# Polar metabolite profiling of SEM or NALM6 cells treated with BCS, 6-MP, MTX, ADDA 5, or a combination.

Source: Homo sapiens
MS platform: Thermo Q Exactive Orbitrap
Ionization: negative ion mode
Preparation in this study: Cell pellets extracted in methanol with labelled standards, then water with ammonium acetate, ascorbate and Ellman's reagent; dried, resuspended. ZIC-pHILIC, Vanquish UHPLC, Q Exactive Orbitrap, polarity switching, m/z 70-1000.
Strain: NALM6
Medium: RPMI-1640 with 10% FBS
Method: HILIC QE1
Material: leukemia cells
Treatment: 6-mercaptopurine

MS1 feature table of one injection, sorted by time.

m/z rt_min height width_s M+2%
101.025 3.50 1.9e6 6 -
247.978 3.50 1.9e6 5 -
291.957 3.50 1.8e6 5 -
322.981 3.50 1.8e6 6 -
220.974 3.50 1.6e6 5 -
286.972 3.50 1.4e6 5 -
91.727 3.50 1.3e6 6 -
255.063 3.50 1.1e6 3 -
380.987 3.50 1.1e6 8 -
255.234 3.52 8.7e5 5 -
243.990 3.55 5.9e6 5 -
289.982 3.55 7.7e5 6 -
394.931 3.58 5.3e6 16 -
307.004 3.58 5.1e6 6 -
261.975 3.58 4.9e6 8 -
306.971 3.58 3.7e6 3 -
382.949 3.58 3.1e6 16 -
460.961 3.58 2.6e6 11 -
306.962 3.58 2.3e6 3 -
394.924 3.58 2.2e6 8 -
258.999 3.58 2.2e6 3 -
258.012 3.58 2.0e6 5 -
167.994 3.58 2.0e6 8 -
310.978 3.58 2.0e6 6 -
111.986 3.58 1.8e6 6 -
345.002 3.58 1.1e6 6 -
333.043 3.58 8.4e5 5 -
310.988 3.58 8.3e5 5 -
383.967 3.58 7.9e5 5 -
576.770 3.58 7.7e5 8 -
309.994 3.58 7.7e5 5 -
323.983 3.58 6.2e5 5 -
142.963 3.60 7.5e6 8 -
171.988 3.60 7.3e6 8 -
185.969 3.60 7.1e6 8 -
126.968 3.60 7.0e6 8 -
212.984 3.60 7.0e6 8 -
171.015 3.60 6.2e6 8 -
229.977 3.60 6.1e6 6 -
154.981 3.60 5.5e6 8 -
82.996 3.60 5.4e6 8 -
138.002 3.60 4.8e6 8 -
228.997 3.60 4.4e6 5 -
164.989 3.60 4.2e6 6 -
258.092 3.60 4.0e6 9 -
164.018 3.60 3.9e6 8 -
136.004 3.60 3.8e6 8 -
258.008 3.60 3.6e6 8 -
114.968 3.60 3.4e6 8 -
154.997 3.60 3.4e6 8 -
170.958 3.60 3.2e6 8 -
212.018 3.60 3.1e6 8 -
123.986 3.60 3.1e6 8 -
167.005 3.60 3.0e6 6 -
184.979 3.60 2.7e6 8 -
335.017 3.60 2.7e6 4 -
205.974 3.60 2.6e6 8 -
168.046 3.60 2.6e6 8 -
120.999 3.60 2.6e6 8 -
189.979 3.60 2.4e6 8 -
247.978 3.60 2.4e6 4 -
129.031 3.60 2.3e6 8 -
257.952 3.60 2.2e6 7 -
185.965 3.60 2.0e6 8 -
108.975 3.60 1.9e6 8 -
176.984 3.60 1.9e6 8 -
161.036 3.60 1.9e6 6 -
192.979 3.60 1.9e6 8 -
201.997 3.60 1.8e6 8 -
84.975 3.60 1.7e6 8 -
274.001 3.60 1.7e6 6 -
202.014 3.60 1.4e6 6 -
200.998 3.60 1.4e6 6 -
257.930 3.60 1.4e6 4 -
150.986 3.60 1.4e6 8 -
244.008 3.60 1.3e6 6 -
593.960 3.60 1.3e6 10 -
200.974 3.60 1.2e6 6 -
228.979 3.63 8.2e6 5 -
229.959 3.63 7.2e6 7 -
258.004 3.63 4.6e6 4 -
260.969 3.63 4.6e6 7 -
278.984 3.63 4.4e6 7 -
643.941 3.63 3.6e6 5 -
289.954 3.63 3.5e6 12 -
220.974 3.63 2.9e6 6 -
226.010 3.63 2.8e6 7 -
230.995 3.63 2.5e6 7 -
411.963 3.63 2.5e6 5 -
257.871 3.63 2.3e6 5 -
283.987 3.63 2.2e6 9 -
258.999 3.63 2.0e6 4 -
261.949 3.63 1.8e6 4 -
275.014 3.63 1.7e6 4 -
278.999 3.63 1.5e6 4 -
247.968 3.63 1.4e6 8 -
476.956 3.63 1.4e6 10 -
230.067 3.63 1.2e6 6 -
261.959 3.63 1.1e6 7 -
412.956 3.63 1.1e6 5 -
